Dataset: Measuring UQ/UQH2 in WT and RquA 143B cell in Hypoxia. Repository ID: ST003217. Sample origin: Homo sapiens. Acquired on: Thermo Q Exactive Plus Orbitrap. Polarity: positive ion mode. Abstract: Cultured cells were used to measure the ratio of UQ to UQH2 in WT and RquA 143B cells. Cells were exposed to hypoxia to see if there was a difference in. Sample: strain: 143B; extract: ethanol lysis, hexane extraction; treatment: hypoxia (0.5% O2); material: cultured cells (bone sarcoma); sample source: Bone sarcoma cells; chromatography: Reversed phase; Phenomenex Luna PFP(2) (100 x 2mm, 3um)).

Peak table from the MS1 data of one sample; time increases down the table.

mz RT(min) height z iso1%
827.694 1.80 6.7e4 - -
791.622 1.81 1.5e5 - -
828.534 1.81 8.7e4 - -
755.572 1.81 6.3e4 - -
787.302 1.81 6.0e4 - -
885.552 1.81 5.1e4 - -
863.648 1.81 1.3e5 - -
876.555 1.81 1.2e5 1 44
705.540 1.81 5.0e4 - -
850.548 1.81 9.3e4 1 51
877.555 1.81 5.3e4 - -
878.571 1.81 5.3e4 - -
751.548 1.82 5.1e4 - -
704.526 1.82 1.5e5 - -
796.072 1.82 3.9e4 - -
751.554 1.82 4.5e4 - -
844.676 1.82 8.0e4 - -
902.565 1.83 5.4e4 1 63
741.552 1.83 5.1e4 - -
787.372 1.83 6.8e4 - -
817.704 1.83 1.4e5 - -
765.585 1.83 8.6e4 - -
787.483 1.83 5.3e4 - -
679.510 1.83 3.8e4 - -
786.368 1.83 1.3e5 - -
788.379 1.83 5.3e4 - -
788.312 1.84 5.5e4 - -
804.556 1.84 4.9e4 - -
761.481 1.84 1.7e5 - -
989.819 1.84 8.4e4 - -
738.552 1.84 4.5e4 - -
801.056 1.84 4.1e4 - -
772.068 1.84 3.8e4 - -
678.510 1.84 7.5e4 - -
861.517 1.84 5.0e4 - -
738.547 1.84 4.0e4 1 50
890.671 1.84 4.0e4 - -
705.581 1.85 5.8e4 - -
990.835 1.85 5.4e4 - -
888.550 1.85 5.4e4 - -
843.692 1.85 6.1e4 - -
819.602 1.85 8.1e4 - -
776.667 1.85 6.5e4 - -
681.492 1.85 4.4e4 - -
715.543 1.86 4.2e4 - -
828.542 1.86 8.7e4 - -
761.875 1.86 8.0e4 - -
841.700 1.86 4.7e4 - -
704.534 1.86 1.5e5 - -
887.553 1.86 8.3e4 - -
765.588 1.86 7.4e4 - -
852.690 1.86 6.9e4 - -
858.609 1.86 5.7e4 - -
786.903 1.87 9.5e4 - -
889.554 1.87 4.4e4 - -
704.541 1.87 1.2e5 - -
765.600 1.87 7.9e4 - -
664.438 1.87 4.0e4 - -
760.808 1.87 1.2e5 1 54
796.070 1.87 4.0e4 - -
801.054 1.88 5.6e4 - -
688.523 1.88 4.2e4 - -
729.541 1.88 3.9e4 - -
788.048 1.88 3.9e4 - -
633.641 1.88 5.4e4 - -
664.527 1.89 9.1e4 - -
647.455 1.89 8.8e4 1 47
887.556 1.90 9.4e4 - -
852.676 1.90 6.7e4 - -
760.215 1.90 5.5e4 - -
876.541 1.90 4.5e4 - -
787.299 1.90 5.2e4 - -
705.542 1.90 4.0e4 - -
861.496 1.90 7.2e4 - -
889.539 1.90 5.8e4 - -
785.068 1.90 3.7e4 - -
844.671 1.91 8.2e4 - -
888.526 1.91 6.6e4 - -
788.052 1.91 5.9e4 - -
786.297 1.91 1.0e5 - -
705.580 1.91 5.4e4 - -
806.069 1.91 4.5e4 - -
731.554 1.91 1.6e5 - -
828.536 1.91 8.8e4 - -
846.648 1.91 6.0e4 - -
804.546 1.92 5.4e4 - -
860.497 1.92 1.2e5 - -
664.542 1.92 1.2e5 - -
844.681 1.92 8.8e4 - -
678.511 1.92 8.0e4 - -
856.574 1.92 4.0e4 - -
852.509 1.92 3.7e4 - -
814.088 1.92 3.7e4 - -
806.075 1.93 4.8e4 - -
776.668 1.93 7.2e4 - -
852.690 1.94 7.1e4 - -
785.070 1.94 4.0e4 - -
844.530 1.94 7.5e4 - -
805.558 1.94 4.5e4 - -
801.053 1.95 6.3e4 - -
665.529 1.95 5.2e4 - -
863.505 1.95 4.5e4 - -
647.455 1.95 9.6e4 1 62
876.551 1.95 5.4e4 - -
889.546 1.95 5.2e4 - -
785.076 1.95 4.5e4 - -
610.589 1.96 1.2e5 - -
640.637 1.96 4.7e4 - -
633.637 1.96 4.2e4 - -
642.654 1.96 4.2e4 - -
634.643 1.96 4.0e4 - -
786.903 1.96 8.8e4 - -
861.513 1.96 5.9e4 - -
786.366 1.96 9.3e4 - -
776.668 1.96 7.1e4 - -
806.070 1.97 4.5e4 - -
761.037 1.97 4.4e4 - -
886.518 1.97 9.5e4 - -
765.598 1.97 7.3e4 - -
802.063 1.97 5.6e4 - -
849.656 1.97 5.5e4 - -
846.644 1.97 4.6e4 - -
804.543 1.97 7.0e4 - -
760.215 1.97 5.4e4 - -
845.533 1.97 5.3e4 - -
773.064 1.97 4.4e4 - -
765.585 1.98 7.9e4 - -
888.531 1.98 7.8e4 - -
705.580 1.98 5.4e4 - -
751.550 1.98 5.3e4 - -
893.683 1.98 4.5e4 - -
746.718 1.98 4.2e4 - -
750.531 1.98 6.0e4 - -
902.565 1.98 5.0e4 - -
678.509 1.98 6.9e4 - -
789.028 1.98 4.3e4 - -
852.677 1.99 7.7e4 - -
796.067 1.99 4.3e4 - -
780.051 1.99 6.1e4 - -
786.110 1.99 3.8e4 - -
804.687 1.99 4.9e4 - -
844.675 1.99 9.8e4 - -
664.526 2.00 9.4e4 1 54
805.557 2.00 7.3e4 - -
831.560 2.00 3.7e4 - -
647.457 2.00 1.1e5 1 55
680.482 2.00 4.0e4 1 56
849.659 2.00 4.3e4 - -
885.546 2.00 4.1e4 - -
765.594 2.00 7.3e4 - -
705.578 2.00 5.8e4 - -
856.570 2.00 4.0e4 - -
803.063 2.00 3.8e4 - -
743.580 2.00 5.4e4 - -
794.065 2.01 6.1e4 - -
600.606 2.01 4.5e4 - -
876.543 2.01 5.6e4 - -
843.693 2.01 5.0e4 - -
807.080 2.01 4.6e4 - -
829.555 2.02 6.7e4 - -
861.495 2.02 6.6e4 - -
872.546 2.02 4.1e4 - -
750.539 2.02 6.0e4 - -
846.661 2.02 3.9e4 - -
776.669 2.03 7.4e4 - -
705.565 2.03 5.6e4 - -
772.064 2.03 4.8e4 - -
870.546 2.03 6.3e4 1 67
781.051 2.03 5.3e4 - -
817.693 2.03 1.7e5 - -
750.628 2.03 1.0e5 - -
804.547 2.03 6.7e4 - -
861.516 2.03 5.3e4 - -
606.550 2.03 4.7e4 - -
816.057 2.03 4.4e4 - -
615.951 2.03 4.1e4 - -
793.066 2.04 7.1e4 1 79
849.654 2.04 4.2e4 - -
887.545 2.04 8.6e4 - -
795.062 2.04 4.5e4 1 67
765.580 2.04 8.3e4 - -
691.544 2.05 1.3e5 - -
786.297 2.05 1.0e5 - -
664.541 2.05 9.9e4 - -
843.691 2.05 6.3e4 - -
846.650 2.05 4.5e4 - -
761.359 2.05 6.8e4 - -
786.366 2.05 1.0e5 - -
760.216 2.05 6.4e4 - -
852.689 2.05 8.1e4 - -
705.579 2.05 5.7e4 - -
738.542 2.05 3.9e4 - -
828.544 2.06 1.2e5 - -
856.575 2.06 4.4e4 - -
844.527 2.06 6.0e4 - -
741.551 2.06 6.1e4 - -
746.716 2.06 3.9e4 - -
717.560 2.07 6.0e4 - -
846.644 2.07 4.8e4 - -
861.508 2.07 4.4e4 - -
841.700 2.07 5.3e4 - -
819.602 2.07 1.1e5 - -
894.687 2.08 4.2e4 - -
750.625 2.08 9.3e4 - -
665.530 2.08 4.7e4 - -
846.638 2.08 5.1e4 - -
705.568 2.08 5.2e4 - -
859.595 2.09 4.9e4 - -
835.593 2.09 1.4e5 - -
852.679 2.09 7.8e4 - -
717.568 2.09 7.2e4 - -
902.552 2.09 3.8e4 - -
801.674 2.09 1.5e5 - -
765.591 2.09 8.1e4 - -
855.566 2.09 6.4e4 - -
663.570 2.09 7.7e4 - -
678.517 2.10 6.4e4 1 36
843.702 2.10 5.6e4 - -
706.795 2.10 4.0e4 - -
840.662 2.10 8.7e4 - -
657.560 2.10 1.2e5 1 34
786.902 2.10 8.9e4 - -
761.359 2.10 5.9e4 - -
705.569 2.11 6.3e4 - -
804.674 2.11 5.5e4 - -
681.578 2.11 4.4e4 - -
750.646 2.11 1.1e5 - -
631.621 2.11 1.0e5 - -
601.520 2.11 8.2e4 1 51
889.555 2.12 4.6e4 - -
854.559 2.12 1.1e5 - -
886.512 2.12 6.1e4 - -
893.678 2.12 4.2e4 - -
664.544 2.12 8.9e4 - -
846.648 2.12 5.1e4 - -
678.515 2.12 6.7e4 - -
796.068 2.12 4.2e4 - -
886.528 2.13 5.6e4 - -
889.540 2.13 3.7e4 - -
786.296 2.14 1.0e5 - -
852.682 2.14 9.5e4 - -
738.539 2.14 4.3e4 - -
871.549 2.14 4.0e4 - -
772.068 2.14 4.0e4 1 65
664.543 2.14 8.9e4 - -
750.624 2.15 9.8e4 - -
805.552 2.15 7.1e4 - -
844.532 2.15 6.6e4 - -
785.076 2.15 4.2e4 - -
740.549 2.15 1.2e5 - -
760.215 2.15 5.4e4 - -
807.080 2.15 4.9e4 - -
853.677 2.15 4.9e4 - -
788.054 2.15 3.8e4 - -
794.066 2.15 4.9e4 1 70
902.556 2.16 5.4e4 - -
705.566 2.16 5.6e4 - -
846.642 2.16 5.5e4 - -
786.297 2.16 9.5e4 - -
888.541 2.16 5.1e4 - -
761.215 2.16 4.0e4 - -
781.565 2.17 8.2e4 - -
647.456 2.17 8.8e4 - -
781.050 2.17 4.1e4 - -
631.624 2.17 8.4e4 - -
843.709 2.17 5.6e4 - -
888.550 2.18 6.1e4 1 73
802.065 2.18 4.5e4 - -
894.687 2.18 4.0e4 - -
705.581 2.18 6.4e4 - -
828.691 2.18 9.7e4 - -
828.536 2.18 6.7e4 - -
846.640 2.18 4.4e4 - -
705.567 2.18 5.5e4 - -
861.508 2.19 4.4e4 - -
706.332 2.19 4.1e4 - -
817.691 2.19 1.5e5 - -
781.573 2.19 7.7e4 - -
788.054 2.19 4.1e4 - -
759.058 2.19 3.8e4 - -
765.592 2.20 7.7e4 - -
827.678 2.20 7.0e4 - -
859.596 2.20 4.8e4 - -
610.590 2.20 9.3e4 - -
616.636 2.20 8.5e4 1 33
640.635 2.20 4.0e4 - -
781.056 2.20 3.8e4 - -
889.553 2.20 4.7e4 - -
817.711 2.21 1.7e5 - -
852.686 2.21 8.0e4 - -
664.530 2.21 6.6e4 - -
750.528 2.21 4.9e4 1 69
606.549 2.21 4.1e4 - -
794.072 2.21 3.9e4 - -
767.049 2.21 3.7e4 - -
828.539 2.22 7.4e4 - -
887.552 2.22 6.0e4 - -
860.492 2.22 6.3e4 - -
817.693 2.22 1.6e5 - -
849.652 2.22 5.6e4 - -
717.564 2.23 1.0e5 - -
786.366 2.23 9.6e4 - -
765.606 2.23 6.9e4 - -
805.558 2.23 5.3e4 - -
902.566 2.23 4.3e4 - -
886.525 2.23 6.3e4 - -
781.564 2.23 7.5e4 - -
665.530 2.23 4.0e4 - -
674.460 2.23 1.0e5 1 53
786.297 2.23 9.3e4 - -
840.654 2.23 7.0e4 - -
841.697 2.24 4.1e4 - -
805.544 2.24 8.1e4 - -
827.690 2.24 5.9e4 - -
680.483 2.25 7.1e4 - -
846.642 2.25 6.3e4 - -
664.444 2.25 1.7e5 - -
841.705 2.25 3.7e4 - -
765.595 2.26 5.7e4 - -
665.450 2.27 3.8e4 - -
681.485 2.27 4.6e4 - -
751.547 2.27 4.0e4 - -
829.557 2.27 3.8e4 - -
906.599 2.27 3.7e4 - -
852.684 2.27 6.6e4 - -
827.681 2.27 6.0e4 - -
841.700 2.27 4.9e4 - -
786.297 2.27 8.5e4 - -
840.661 2.28 8.1e4 - -
741.553 2.28 5.1e4 - -
805.550 2.29 6.8e4 - -
827.675 2.30 6.4e4 - -
765.593 2.30 5.1e4 - -
760.218 2.31 5.6e4 - -
791.617 2.31 1.7e5 - -
841.700 2.31 4.4e4 - -
846.643 2.31 5.2e4 - -
827.687 2.31 6.2e4 - -
731.567 2.32 1.1e5 - -
852.692 2.32 6.2e4 - -
732.440 2.32 5.7e4 - -
817.713 2.33 1.5e5 - -
750.534 2.33 4.1e4 - -
613.617 2.33 9.4e4 - -
853.678 2.33 3.7e4 - -
819.603 2.34 6.4e4 - -
705.561 2.34 5.8e4 - -
787.303 2.34 4.7e4 - -
731.565 2.34 1.0e5 - -
765.599 2.34 5.5e4 - -
765.594 2.34 5.4e4 - -
664.533 2.34 5.0e4 - -
780.056 2.35 3.8e4 - -
840.662 2.35 7.3e4 - -
786.482 2.35 1.4e5 - -
761.481 2.35 1.3e5 - -
843.715 2.35 5.2e4 - -
604.615 2.36 4.2e4 - -
827.687 2.36 6.4e4 - -
787.373 2.36 4.5e4 - -
738.538 2.36 3.7e4 - -
613.615 2.37 1.0e5 - -
788.379 2.37 5.8e4 - -
841.700 2.37 4.5e4 - -
786.368 2.37 1.1e5 - -
781.574 2.37 7.2e4 - -
706.335 2.37 6.8e4 - -
849.652 2.37 4.5e4 - -
817.714 2.38 1.4e5 - -
628.538 2.39 5.3e4 - -
761.364 2.40 6.1e4 - -
787.372 2.40 4.8e4 - -
817.696 2.40 1.4e5 - -
678.525 2.40 6.4e4 - -
846.635 2.40 4.1e4 - -
817.713 2.41 1.3e5 - -
804.676 2.41 4.0e4 - -
788.380 2.41 5.9e4 - -
826.670 2.41 1.1e5 - -
604.612 2.41 4.7e4 - -
611.541 2.41 4.2e4 - -
840.658 2.41 6.5e4 - -
801.676 2.42 1.1e5 - -
705.560 2.42 5.4e4 - -
846.645 2.42 5.0e4 - -
849.655 2.42 5.0e4 - -
760.876 2.42 8.9e4 - -
613.620 2.42 7.9e4 - -
765.594 2.42 4.4e4 - -
789.507 2.43 3.8e4 - -
632.635 2.43 1.4e5 - -
788.312 2.43 5.5e4 - -
805.546 2.44 7.3e4 - -
827.685 2.44 6.3e4 - -
707.444 2.44 5.4e4 - -
645.547 2.44 5.3e4 - -
817.692 2.44 1.4e5 - -
731.561 2.45 9.3e4 - -
678.534 2.45 6.4e4 - -
633.638 2.45 6.0e4 1 57
